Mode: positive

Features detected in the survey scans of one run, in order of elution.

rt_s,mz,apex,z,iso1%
1037,395.336,8.1e1,-,-
1037,625.532,7.5e1,-,-
1037,716.547,6.0e1,-,-
1037,392.302,5.4e1,-,-
1037,681.531,4.9e1,-,-
1037,336.296,4.9e1,-,-
1038,676.662,1.1e2,-,-
1038,627.533,1.1e2,-,-
1038,411.360,7.9e1,-,-
1038,761.590,5.3e1,-,-
1038,369.312,4.5e1,-,-
1038,537.509,1.2e2,-,-
1038,481.446,9.4e1,-,-
1038,672.538,8.8e1,-,-
1038,630.476,5.6e1,-,-
1038,786.630,5.3e1,-,-
1038,702.686,5.0e1,-,-
1038,470.468,4.2e1,-,-
1038,103.958,3.7e1,-,-
1039,533.476,1.1e2,-,-
1039,603.560,9.8e1,-,-
1039,515.434,9.6e1,-,-
1039,504.437,9.4e1,-,-
1039,593.581,9.1e1,-,-
1039,683.573,8.4e1,-,-
1039,512.518,7.6e1,-,-
1039,511.494,7.4e1,-,-
1039,435.367,6.6e1,-,-
1039,789.619,4.7e1,-,-
1039,630.590,1.2e2,-,-
1039,545.473,1.2e2,-,-
1039,507.453,1.1e2,-,-
1039,530.441,9.7e1,-,-
1039,544.467,9.2e1,-,-
1039,408.357,8.6e1,-,-
1039,658.623,8.1e1,-,-
1039,489.341,8.0e1,-,-
1039,525.416,6.1e1,-,-
1039,748.551,5.9e1,-,-
1040,623.571,1.2e2,-,-
1040,561.511,1.0e2,-,-
1040,492.437,9.9e1,-,-
1040,689.573,9.6e1,-,-
1040,680.479,9.3e1,-,-
1040,655.555,8.8e1,-,-
1040,493.447,8.8e1,-,-
1040,703.547,7.4e1,-,-
1040,754.634,5.3e1,-,-
1040,406.331,5.3e1,-,-
1040,579.555,1.1e2,-,-
1040,674.649,9.8e1,-,-
1040,610.619,9.8e1,-,-
1040,501.414,8.7e1,-,-
1040,731.495,7.7e1,-,-
1040,462.396,7.7e1,-,-
1040,422.366,7.3e1,-,-
1040,394.347,7.2e1,-,-
1040,446.333,5.7e1,-,-
1040,689.670,3.5e1,-,-
1041,557.461,1.2e2,-,-
1041,685.444,8.1e1,-,-
1041,728.603,6.3e1,-,-
1041,322.296,5.6e1,-,-
1041,619.447,5.1e1,-,-
1041,418.326,4.4e1,-,-
1041,555.571,4.3e1,-,-
1041,349.287,3.9e1,-,-
1041,680.491,1.1e2,-,-
1041,747.545,9.2e1,-,-
1041,568.474,8.6e1,-,-
1041,635.622,8.2e1,-,-
1041,766.567,8.0e1,-,-
1041,397.338,7.9e1,-,-
1041,402.293,7.2e1,-,-
1041,665.467,6.9e1,-,-
1041,392.296,4.4e1,-,-
1042,540.535,1.1e2,-,-
1042,631.559,1.1e2,-,-
1042,660.638,1.0e2,-,-
1042,559.490,9.6e1,-,-
1042,668.580,8.6e1,-,-
1042,450.403,8.0e1,-,-
1042,664.675,7.2e1,-,-
1042,381.322,6.3e1,-,-
1042,448.379,5.8e1,-,-
1042,368.305,5.6e1,-,-
1042,691.655,5.5e1,-,-
1042,291.252,5.2e1,-,-
1042,215.123,4.4e1,-,-
1042,427.397,4.3e1,-,-
1042,541.553,4.2e1,-,-
1042,642.567,1.2e2,-,-
1042,510.497,1.1e2,-,-
1042,650.648,1.1e2,-,-
1042,569.464,1.0e2,-,-
1042,712.618,1.0e2,-,-
1042,489.409,9.6e1,-,-
1042,641.542,8.3e1,-,-
1042,405.319,8.0e1,-,-
1042,721.583,7.8e1,-,-
1042,555.450,7.6e1,-,-
1042,420.338,6.7e1,-,-
1042,660.509,6.2e1,-,-
1042,665.666,5.0e1,-,-
1042,760.578,4.9e1,-,-
1042,383.327,4.8e1,-,-
1042,359.239,4.7e1,-,-
1043,467.426,1.1e2,-,-
1043,451.397,1.0e2,-,-
1043,568.581,1.0e2,-,-
1043,504.434,9.3e1,-,-
1043,399.318,8.1e1,-,-
1043,707.513,7.6e1,-,-
1043,525.519,7.2e1,-,-
1043,567.569,6.4e1,-,-
1043,539.434,6.3e1,-,-
1043,511.402,6.0e1,-,-
1043,457.355,5.9e1,-,-
1043,363.294,3.3e1,-,-
1043,149.024,3.3e1,-,-
1043,591.552,1.1e2,-,-
1043,575.516,1.1e2,-,-
1043,612.173,9.3e1,-,-
1043,501.404,8.1e1,-,-
1043,725.626,5.8e1,-,-
1043,749.553,5.7e1,-,-
1043,702.689,5.3e1,-,-
1043,584.605,4.2e1,-,-
1043,352.307,4.1e1,-,-
1043,954.703,3.7e1,-,-
1043,997.714,3.4e1,-,-
1044,519.450,1.1e2,-,-
1044,464.407,9.9e1,-,-
1044,651.549,6.8e1,-,-
1044,949.725,5.2e1,-,-
1044,918.712,4.3e1,-,-
1044,463.397,1.2e2,-,-
1044,424.368,1.1e2,-,-
1044,480.436,1.1e2,-,-
1044,558.481,1.0e2,-,-
1044,540.547,1.0e2,-,-
1044,545.464,1.0e2,-,-
1044,624.636,8.7e1,-,-
1044,583.495,8.7e1,-,-
1044,470.463,5.2e1,-,-
1044,416.312,3.8e1,-,-
1045,684.597,1.2e2,1,61
1045,509.475,1.1e2,-,-
1045,519.458,1.1e2,-,-
1045,904.701,1.0e2,1,55
1045,673.580,9.6e1,-,-
1045,633.604,8.4e1,-,-
1045,690.679,7.7e1,-,-
1045,446.342,7.0e1,-,-
1045,486.394,6.5e1,-,-
1045,717.565,6.3e1,-,-
1045,331.207,3.6e1,-,-
1045,358.268,3.6e1,-,-
1045,698.609,1.1e2,-,-
1045,459.349,1.1e2,-,-
1045,465.413,1.0e2,-,-
1045,909.663,9.2e1,-,-
1045,523.494,9.2e1,-,-
1045,726.631,9.0e1,-,-
1045,668.623,7.8e1,-,-
1045,661.628,5.7e1,-,-
1045,514.527,4.6e1,-,-
1045,481.359,4.5e1,-,-
1045,527.533,3.2e1,-,-
1046,582.586,1.2e2,-,-
1046,596.614,1.1e2,1,56
1046,657.559,9.3e1,-,-
1046,481.440,9.3e1,-,-
1046,638.658,7.4e1,-,-
1046,683.565,7.3e1,-,-
1046,403.306,5.1e1,-,-
1046,229.141,3.9e1,-,-
1046,688.541,1.1e2,-,-
1046,569.475,1.0e2,-,-
1046,437.381,1.0e2,-,-
1046,599.526,9.4e1,-,-
1046,490.422,9.1e1,-,-
1046,623.532,8.8e1,-,-
1046,533.482,8.6e1,-,-
1046,621.611,8.1e1,-,-
1046,865.638,7.6e1,1,85
1046,471.369,7.3e1,-,-
1046,462.404,7.3e1,-,-
1046,837.586,6.6e1,-,-
1046,644.489,6.4e1,-,-
1046,789.621,5.1e1,-,-
1046,874.689,5.0e1,-,-
1046,444.350,4.6e1,-,-
1047,547.491,1.1e2,-,-
1047,558.489,9.8e1,-,-
1047,102.091,6.8e1,-,-
1047,645.522,6.3e1,-,-
1047,773.235,5.6e1,-,-
1047,452.407,1.2e2,-,-
1047,491.425,1.2e2,-,-
1047,821.608,1.0e2,-,-
1047,758.588,5.5e1,-,-
1047,497.388,5.3e1,-,-
1047,383.333,5.2e1,-,-
1048,703.569,1.2e2,-,-
1048,423.352,9.3e1,-,-
1048,625.515,7.2e1,-,-
1048,713.625,7.1e1,-,-
1048,830.657,6.5e1,-,-
1048,768.643,5.1e1,-,-
1048,787.631,4.9e1,-,-
1048,745.582,4.5e1,-,-
1048,195.123,4.2e1,-,-
1048,707.496,3.9e1,-,-
1048,701.595,1.1e2,-,-
1048,481.436,9.3e1,-,-
1048,501.412,8.6e1,-,-
1048,772.244,8.2e1,1,78
1048,512.513,7.2e1,-,-
1048,761.223,7.2e1,1,58
1048,609.615,7.1e1,-,-
1048,689.206,3.9e1,-,-
1049,777.575,1.2e2,-,-
1049,603.542,1.2e2,-,-
1049,633.598,9.4e1,-,-
1049,638.649,9.3e1,-,-
1049,644.608,8.5e1,-,-
1049,525.508,7.9e1,-,-
1049,793.561,6.8e1,-,-
1049,749.545,6.5e1,-,-
1049,630.484,6.0e1,-,-
1049,403.301,4.9e1,-,-
1049,733.563,1.1e2,-,-
1049,273.165,1.0e2,-,-
1049,518.462,1.0e2,-,-
1049,495.456,9.5e1,-,-
1049,629.549,9.4e1,-,-
1049,397.339,7.9e1,-,-
1049,688.669,7.9e1,-,-
1049,687.557,5.9e1,-,-
1049,448.385,5.4e1,-,-
1049,584.604,5.0e1,-,-
1050,505.441,1.2e2,-,-
1050,676.661,9.2e1,-,-
1050,761.233,6.1e1,-,-
1050,420.347,5.5e1,-,-
1050,725.618,4.7e1,-,-
1050,412.377,4.4e1,-,-
1050,540.540,1.0e2,-,-
1050,561.506,1.0e2,-,-
1050,742.623,8.6e1,-,-
1050,658.625,8.0e1,-,-
1050,568.467,7.7e1,-,-
1050,678.685,6.9e1,-,-
1050,502.426,6.5e1,-,-
1050,774.241,5.6e1,1,64
1050,505.325,3.7e1,-,-
1050,791.595,3.6e1,-,-
1050,427.400,3.5e1,-,-
1051,689.532,1.2e2,1,43
1051,557.474,1.2e2,-,-
1051,464.409,9.1e1,-,-
1051,734.580,6.1e1,-,-
1051,724.619,5.9e1,-,-
1051,457.350,5.5e1,-,-
1051,702.218,4.8e1,-,-
1051,349.289,3.9e1,-,-
1051,492.444,1.1e2,-,-
1051,705.525,9.2e1,-,-
1051,464.415,8.7e1,-,-
1051,408.353,8.1e1,-,-
1051,446.339,6.7e1,-,-
1051,752.643,5.1e1,-,-
1052,421.352,7.7e1,-,-
1052,291.255,5.1e1,-,-
1052,718.720,4.9e1,-,-
1052,383.328,4.4e1,-,-
1052,786.624,4.2e1,-,-
1052,599.517,1.1e2,-,-
1052,545.466,1.1e2,-,-
1052,493.446,1.1e2,-,-
1052,639.541,9.9e1,-,-
1052,477.414,9.8e1,-,-
1052,539.530,8.9e1,-,-
1052,611.518,8.5e1,-,-
1052,541.450,8.0e1,-,-
1052,655.553,7.9e1,-,-
1052,488.405,7.7e1,-,-
1052,397.343,7.4e1,-,-
1052,764.553,7.0e1,1,61
1052,611.179,4.0e1,-,-
1052,432.345,3.3e1,-,-
1053,465.407,1.1e2,-,-
1053,407.335,9.8e1,-,-
1053,437.375,8.7e1,-,-
1053,476.411,8.1e1,-,-
1053,583.487,7.9e1,-,-
1053,726.635,7.6e1,-,-
1053,713.617,7.3e1,-,-
1053,436.387,6.8e1,-,-
1053,633.478,6.2e1,-,-
1053,338.341,6.2e1,-,-
1053,727.633,6.1e1,-,-
1053,722.614,5.5e1,-,-
1053,610.624,1.1e2,-,-
1053,659.526,9.6e1,-,-
1053,489.337,9.3e1,-,-
1053,655.565,9.2e1,-,-
1053,489.412,9.0e1,-,-
1053,380.327,7.8e1,-,-
1053,754.647,6.9e1,-,-
1053,422.370,6.7e1,-,-
1053,665.580,5.0e1,-,-
1053,505.314,3.2e1,-,-
1054,662.642,1.1e2,-,-
1054,480.441,1.1e2,-,-
1054,645.510,1.0e2,-,-
1054,501.404,9.2e1,-,-
1054,617.465,6.6e1,-,-
1054,460.362,5.2e1,-,-
1054,385.288,4.8e1,-,-
1054,541.551,4.2e1,-,-
1054,536.164,4.1e1,-,-
1054,416.312,3.8e1,-,-
1054,802.640,3.4e1,-,-
1054,558.477,1.2e2,-,-
1054,452.406,1.1e2,-,-
1054,728.589,1.1e2,-,-
1054,599.508,1.1e2,-,-
1054,547.487,1.0e2,-,-
1054,677.643,5.8e1,-,-
1054,702.692,5.6e1,-,-
1054,675.656,5.5e1,-,-
1054,788.606,4.9e1,-,-
1054,527.535,4.4e1,-,-
1054,597.629,3.5e1,-,-
1055,568.573,1.2e2,-,-
1055,478.430,1.2e2,-,-
1055,644.601,9.9e1,-,-
1055,449.383,9.7e1,-,-
1055,443.340,9.6e1,-,-
1055,746.574,8.6e1,-,-
1055,678.679,7.2e1,-,-
1055,394.337,5.9e1,-,-
1055,336.293,5.5e1,-,-
1055,563.523,1.2e2,-,-
1055,613.521,1.1e2,-,-
1055,464.417,1.0e2,-,-
1055,481.441,9.9e1,-,-
1055,712.624,9.6e1,-,-
1055,544.464,9.2e1,-,-
1055,621.593,8.9e1,-,-
1055,589.533,8.7e1,-,-
1055,495.455,8.4e1,-,-
1055,437.380,8.1e1,-,-
1055,338.344,6.0e1,-,-
1055,673.646,4.6e1,-,-
1055,795.577,3.6e1,-,-
1055,773.237,3.3e1,-,-
1056,447.373,9.9e1,-,-
1056,371.283,8.8e1,-,-
1056,751.537,6.6e1,-,-
1056,756.649,6.5e1,-,-
1056,630.480,4.8e1,-,-
1056,789.621,4.1e1,-,-
1056,259.153,3.2e1,-,-
1056,443.334,1.2e2,-,-
1056,105.955,1.1e2,-,-
1056,532.469,1.1e2,-,-
1056,429.315,9.7e1,-,-
1056,541.447,7.8e1,-,-
1056,611.531,7.6e1,-,-
1056,760.226,5.6e1,-,-
1056,427.391,4.3e1,-,-
1056,598.629,3.9e1,-,-
1056,611.195,3.7e1,-,-
1057,616.569,1.2e2,-,-
1057,533.365,9.3e1,-,-
1057,670.605,7.7e1,-,-
1057,102.091,7.1e1,-,-
1057,707.517,6.5e1,-,-
1057,998.301,4.3e1,-,-
1057,472.382,3.4e1,-,-
1057,459.347,1.2e2,-,-
1057,313.236,1.1e2,-,-
1057,415.302,1.0e2,-,-
1057,533.373,9.4e1,-,-
1057,678.672,7.6e1,-,-
1057,431.329,6.6e1,-,-
1057,663.661,5.4e1,-,-
1057,621.416,3.9e1,-,-
1058,701.587,1.0e2,-,-
1058,635.432,6.1e1,-,-
1058,229.141,5.6e1,-,-
1058,354.289,4.3e1,-,-
1058,413.274,4.2e1,-,-
1058,591.390,4.1e1,-,-
1058,259.151,4.0e1,-,-
1058,626.562,1.2e2,-,-
1058,577.402,9.3e1,-,-
